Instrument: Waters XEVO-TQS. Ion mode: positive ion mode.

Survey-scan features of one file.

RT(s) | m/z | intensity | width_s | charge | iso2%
338 | 737.129 | 4.5e7 | 55 | - | -
338 | 736.745 | 4.3e7 | 61 | - | -
338 | 716.390 | 4.2e7 | 13 | - | -
338 | 753.130 | 3.9e7 | 24 | - | -
342 | 751.338 | 1.3e8 | 133 | - | -
342 | 751.530 | 1.3e8 | 106 | - | -
342 | 535.949 | 3.6e7 | 9 | - | -
343 | 750.506 | 1.3e8 | 136 | - | -
343 | 737.193 | 4.1e7 | 40 | - | -
345 | 759.531 | 4.0e7 | 119 | - | -
346 | 751.466 | 1.3e8 | 106 | - | -
346 | 751.402 | 1.3e8 | 112 | - | -
346 | 751.978 | 1.3e8 | 93 | - | -
346 | 751.722 | 1.3e8 | 98 | - | -
346 | 750.442 | 1.3e8 | 103 | - | -
350 | 760.171 | 3.8e7 | 81 | - | -
351 | 750.634 | 1.3e8 | 168 | - | -
351 | 750.570 | 1.3e8 | 155 | - | -
351 | 751.274 | 1.3e8 | 153 | - | -
351 | 751.210 | 1.3e8 | 166 | - | -
353 | 760.107 | 3.8e7 | 51 | - | -
354 | 736.680 | 4.3e7 | 61 | - | -
361 | 759.403 | 3.9e7 | 122 | - | -
361 | 832.050 | 3.6e7 | 78 | - | -
364 | 750.570 | 1.3e8 | 155 | - | -
364 | 334.692 | 3.6e7 | 10 | - | -
364 | 694.564 | 3.5e7 | 9 | - | -
364 | 686.371 | 3.5e7 | 7 | - | -
367 | 457.727 | 4.1e7 | 7 | - | -
367 | 831.794 | 3.6e7 | 64 | - | -
369 | 612.313 | 3.3e7 | 11 | - | -
371 | 832.178 | 3.4e7 | 16 | - | -
374 | 750.890 | 1.3e8 | 196 | - | -
374 | 750.698 | 1.3e8 | 185 | - | -
374 | 751.146 | 1.3e8 | 186 | - | -
374 | 751.210 | 1.3e8 | 166 | - | -
374 | 831.666 | 3.7e7 | 29 | - | -
375 | 733.544 | 3.9e7 | 8 | - | -
377 | 487.621 | 3.9e7 | 134 | - | -
378 | 832.818 | 3.1e7 | 7 | - | -
